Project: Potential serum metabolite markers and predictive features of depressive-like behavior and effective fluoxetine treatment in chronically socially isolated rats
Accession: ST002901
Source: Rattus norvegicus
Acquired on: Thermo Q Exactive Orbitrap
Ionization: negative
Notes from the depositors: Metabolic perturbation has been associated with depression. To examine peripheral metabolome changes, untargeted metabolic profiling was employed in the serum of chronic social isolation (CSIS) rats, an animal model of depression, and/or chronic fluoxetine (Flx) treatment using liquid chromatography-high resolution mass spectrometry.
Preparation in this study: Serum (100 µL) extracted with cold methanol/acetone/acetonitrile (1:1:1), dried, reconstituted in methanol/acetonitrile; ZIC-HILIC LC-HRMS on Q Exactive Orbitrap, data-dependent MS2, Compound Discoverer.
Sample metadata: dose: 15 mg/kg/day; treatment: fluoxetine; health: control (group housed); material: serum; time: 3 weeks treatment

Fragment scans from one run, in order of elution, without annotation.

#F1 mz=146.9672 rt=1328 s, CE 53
high: 61.9883
low: 57.8434, 68.5545, 74.2345, 87.9258, 89.1434, 91.5508, 103.3875, 109.0403

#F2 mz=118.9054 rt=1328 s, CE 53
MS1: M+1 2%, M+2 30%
high: 50.1593, 52.5356, 53.9254, 54.5382, 60.7252, 65.6004, 67.0784, 78.7648, 102.6020, 111.7848, 112.4121

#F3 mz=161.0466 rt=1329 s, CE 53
high: 51.8232, 79.9937

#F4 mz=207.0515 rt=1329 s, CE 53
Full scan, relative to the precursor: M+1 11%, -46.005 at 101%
high: 76.0630, 84.0864, 142.0604, 178.7933, 203.9980

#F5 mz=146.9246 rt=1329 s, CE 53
high: 61.9883
low: 52.9025, 55.8935, 87.9259, 89.0249, 91.9740

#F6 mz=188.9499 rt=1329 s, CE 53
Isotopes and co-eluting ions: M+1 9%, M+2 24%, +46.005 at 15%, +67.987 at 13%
high: 55.8561, 58.9806, 67.4721, 74.2173, 82.6929, 144.9612

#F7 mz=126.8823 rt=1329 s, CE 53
high: 82.9465
mid: 55.5617, 114.9336, 120.6343

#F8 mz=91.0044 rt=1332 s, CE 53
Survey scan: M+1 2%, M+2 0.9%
high: 56.0240, 60.1509, 64.9894, 83.3625

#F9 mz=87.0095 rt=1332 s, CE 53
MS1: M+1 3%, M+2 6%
high: 53.7190, 55.8692, 57.0542, 66.6470, 68.5004, 87.0094
mid: 50.7926, 63.9530

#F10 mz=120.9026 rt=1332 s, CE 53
high: 66.2917, 66.7892, 72.5922, 73.7320, 79.2593, 93.1082, 98.8116

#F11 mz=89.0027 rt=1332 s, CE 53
high: 71.0139, 87.0094

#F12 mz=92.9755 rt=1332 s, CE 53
high: 51.5042, 63.4621

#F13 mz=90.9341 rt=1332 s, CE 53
high: 50.5452, 52.8250, 54.4013, 62.3277

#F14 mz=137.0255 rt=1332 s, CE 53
high: 93.0353
mid: 53.0092, 56.9452, 131.8594

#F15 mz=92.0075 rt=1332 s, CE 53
high: 53.9420, 59.4089, 61.4151, 66.1109, 69.3121, 83.8098

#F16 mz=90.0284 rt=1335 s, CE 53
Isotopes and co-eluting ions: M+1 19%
high: 90.0285
low: 54.9558, 57.2657, 57.4750, 68.3959

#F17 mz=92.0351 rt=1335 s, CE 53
high: 92.0352
low: 50.0537, 64.5043, 89.1592

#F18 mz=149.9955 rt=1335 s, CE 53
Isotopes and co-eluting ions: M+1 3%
high: 56.3978, 59.7889, 69.8910, 87.5419, 118.2649, 140.8062

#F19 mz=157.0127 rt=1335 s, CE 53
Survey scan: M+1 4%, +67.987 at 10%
high: 89.0252, 116.4888
mid: 78.7039, 90.1667, 95.3118

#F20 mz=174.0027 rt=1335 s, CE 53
high: 61.9882
low: 53.9449, 109.0023, 152.1274

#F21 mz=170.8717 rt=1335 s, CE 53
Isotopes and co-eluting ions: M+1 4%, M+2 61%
high: 52.7898, 53.5540, 68.7164, 81.4525, 81.8655, 91.0810, 93.6706, 98.6556, 106.8572, 107.6451, 109.7008, 138.5299, 140.5632

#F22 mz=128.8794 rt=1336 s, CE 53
high: 50.2255, 51.2910, 53.8680, 67.7058, 79.2068, 81.4800, 84.9437, 88.7631

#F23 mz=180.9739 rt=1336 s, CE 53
high: 68.6354, 72.3333, 91.9747, 118.3910, 155.2527

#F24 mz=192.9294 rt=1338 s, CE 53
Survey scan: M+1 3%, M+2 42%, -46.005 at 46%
high: 57.9505, 90.9344, 91.0361, 106.0859

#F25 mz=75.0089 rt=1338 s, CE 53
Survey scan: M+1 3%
high: 75.0091
low: 53.2579, 65.4360

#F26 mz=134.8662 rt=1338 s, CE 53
high: 134.8667
mid: 64.0188, 75.9027, 89.0247

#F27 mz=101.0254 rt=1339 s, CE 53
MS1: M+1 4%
high: 54.5256, 67.9075, 73.0296, 83.5420

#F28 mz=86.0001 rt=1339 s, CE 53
high: 51.5533, 61.8306, 83.3539, 86.0002

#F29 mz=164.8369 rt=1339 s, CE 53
high: 50.6655, 65.5264, 72.3972, 78.9598, 84.6232, 96.7016, 116.3491

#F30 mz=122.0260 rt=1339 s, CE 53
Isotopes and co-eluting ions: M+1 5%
high: 61.9884, 94.0307, 114.9123

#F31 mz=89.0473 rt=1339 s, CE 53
high: 71.0139, 87.0092

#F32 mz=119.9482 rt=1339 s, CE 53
high: 61.9883
mid: 51.5322, 53.8376, 59.2754, 62.4473, 66.8094, 70.9141, 89.3712, 91.0023

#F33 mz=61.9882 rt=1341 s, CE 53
high: 61.9882

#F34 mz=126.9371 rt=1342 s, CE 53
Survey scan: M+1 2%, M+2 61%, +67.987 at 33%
high: 57.7064, 61.7537, 82.9466, 110.6498

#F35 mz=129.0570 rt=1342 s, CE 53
high: 52.0197, 52.8758, 62.4482, 63.2837, 66.0441, 74.2157, 80.7637, 84.9437

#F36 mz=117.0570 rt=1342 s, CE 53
high: 58.9107, 71.0503, 73.0298, 87.8689, 99.9268, 117.0570

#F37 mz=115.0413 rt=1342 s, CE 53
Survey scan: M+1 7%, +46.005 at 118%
high: 60.7158, 70.5272, 100.4582

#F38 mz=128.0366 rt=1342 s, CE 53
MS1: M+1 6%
high: 78.4054, 79.7391, 82.4503, 94.3865, 94.7128, 102.0727, 109.7540, 128.0368

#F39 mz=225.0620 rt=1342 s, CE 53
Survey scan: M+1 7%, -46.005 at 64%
high: 50.6846, 51.5314, 66.5289, 72.6003, 73.5487, 74.4677, 101.4170, 112.4802, 130.6941, 135.8871, 158.8662, 202.9042

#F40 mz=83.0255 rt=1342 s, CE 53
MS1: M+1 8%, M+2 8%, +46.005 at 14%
high: 57.4041, 59.8730, 63.8972, 71.8545, 73.4908, 83.0256

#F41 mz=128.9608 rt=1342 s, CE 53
high: 84.9437
mid: 57.0018, 59.9951, 63.8929, 74.8846, 82.9227, 86.0497, 125.1587

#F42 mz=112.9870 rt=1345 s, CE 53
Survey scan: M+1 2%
high: 68.9957

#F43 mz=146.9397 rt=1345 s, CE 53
high: 61.9882
low: 58.8881, 89.0255, 123.9479

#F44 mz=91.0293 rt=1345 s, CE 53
high: 59.6290, 67.4189, 68.6072, 78.7421, 91.0291

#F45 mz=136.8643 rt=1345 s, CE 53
high: 93.0353, 136.8643
mid: 54.0031, 65.0397

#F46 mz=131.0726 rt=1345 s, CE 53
high: 66.2692, 77.8715, 84.1442, 85.1022, 99.5324, 100.6112, 124.5354, 125.7079, 131.0725

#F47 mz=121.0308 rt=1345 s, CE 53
high: 121.0309
mid: 52.1197, 75.4241

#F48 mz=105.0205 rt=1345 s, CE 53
high: 50.7222, 53.6981, 68.0628, 96.4417, 97.5883

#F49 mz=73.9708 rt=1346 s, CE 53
high: 59.6467, 66.9743

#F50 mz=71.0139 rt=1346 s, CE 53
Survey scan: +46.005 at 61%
high: 63.1324, 71.0139

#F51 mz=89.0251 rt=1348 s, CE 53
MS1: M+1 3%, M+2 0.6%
high: 89.0251
low: 71.0139, 87.0092

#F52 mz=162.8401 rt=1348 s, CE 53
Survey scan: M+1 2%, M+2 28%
high: 162.8402
mid: 50.2887, 55.0110, 61.6720

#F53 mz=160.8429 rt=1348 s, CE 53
high: 160.8433
mid: 63.6827, 70.4073, 73.0298, 83.7892, 103.0978, 115.6602, 117.6417, 130.7802
low: 85.7803

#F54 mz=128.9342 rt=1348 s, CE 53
high: 55.3073, 70.1217, 70.8495, 74.4952, 84.9437, 90.8033, 95.5842, 112.5840

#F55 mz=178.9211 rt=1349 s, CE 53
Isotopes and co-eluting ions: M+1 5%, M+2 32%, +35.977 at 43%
high: 53.6802, 56.0680, 58.3660, 58.6201, 63.2317, 74.6989, 78.3694, 122.8955, 131.0547, 132.7384, 165.6941

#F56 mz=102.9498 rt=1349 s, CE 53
high: 57.0344, 59.0137, 73.0294

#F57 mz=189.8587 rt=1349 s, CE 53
high: 61.9881, 62.6805, 91.9752, 93.2338, 99.1463, 101.7967, 102.7463, 133.2623, 148.0157

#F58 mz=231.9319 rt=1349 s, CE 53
high: 61.9601, 132.1347, 157.8195, 166.2086

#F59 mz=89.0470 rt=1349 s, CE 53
high: 71.0139, 87.0092

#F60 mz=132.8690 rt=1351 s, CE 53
high: 132.8693
low: 56.8867, 69.4963, 73.6465, 87.7813

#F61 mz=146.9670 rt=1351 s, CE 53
high: 61.9882
low: 87.0504, 87.9259, 102.9500, 145.0787

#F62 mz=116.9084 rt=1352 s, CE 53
high: 73.0294, 76.0147, 94.1073, 99.9270

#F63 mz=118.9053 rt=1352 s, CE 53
high: 53.0391, 59.0139, 60.8108, 78.7920, 95.8172

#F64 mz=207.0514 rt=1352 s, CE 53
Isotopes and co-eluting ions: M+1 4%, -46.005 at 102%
high: 59.3525, 59.9043, 83.5843, 85.1664, 85.8473, 100.7755, 145.3340, 149.3659, 176.1782

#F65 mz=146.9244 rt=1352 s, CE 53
high: 61.9883
mid: 87.9259
low: 89.0251, 91.9723, 91.9773

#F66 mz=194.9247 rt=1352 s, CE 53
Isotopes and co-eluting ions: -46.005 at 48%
high: 54.6074, 61.8770, 70.9707, 77.6169, 111.3436, 185.4341

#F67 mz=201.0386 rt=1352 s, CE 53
high: 89.0251
mid: 61.8281, 65.6720, 74.7863, 81.7851, 94.2831, 100.9024, 100.9648, 105.8052, 198.4330

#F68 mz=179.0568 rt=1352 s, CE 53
high: 57.9754, 86.0263, 135.8230, 159.7982

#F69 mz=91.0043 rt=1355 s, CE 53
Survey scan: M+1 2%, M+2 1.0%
high: 59.0554, 60.0079, 81.9937, 83.0996

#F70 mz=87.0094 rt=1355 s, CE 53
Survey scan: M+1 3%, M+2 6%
high: 87.0092
mid: 53.9472, 68.0524

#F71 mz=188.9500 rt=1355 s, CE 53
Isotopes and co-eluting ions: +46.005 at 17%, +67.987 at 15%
high: 56.3567, 57.6488, 58.3545, 66.3527, 81.4190, 95.1611, 144.9604, 147.5478, 176.7332

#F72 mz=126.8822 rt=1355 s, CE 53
high: 82.9466, 98.6120, 124.7243
mid: 61.9564, 63.1863, 66.6664, 83.7602, 94.3953

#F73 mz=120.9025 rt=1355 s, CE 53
high: 68.0957, 76.0233, 96.8535

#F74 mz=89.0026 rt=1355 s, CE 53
high: 71.0138, 87.0093
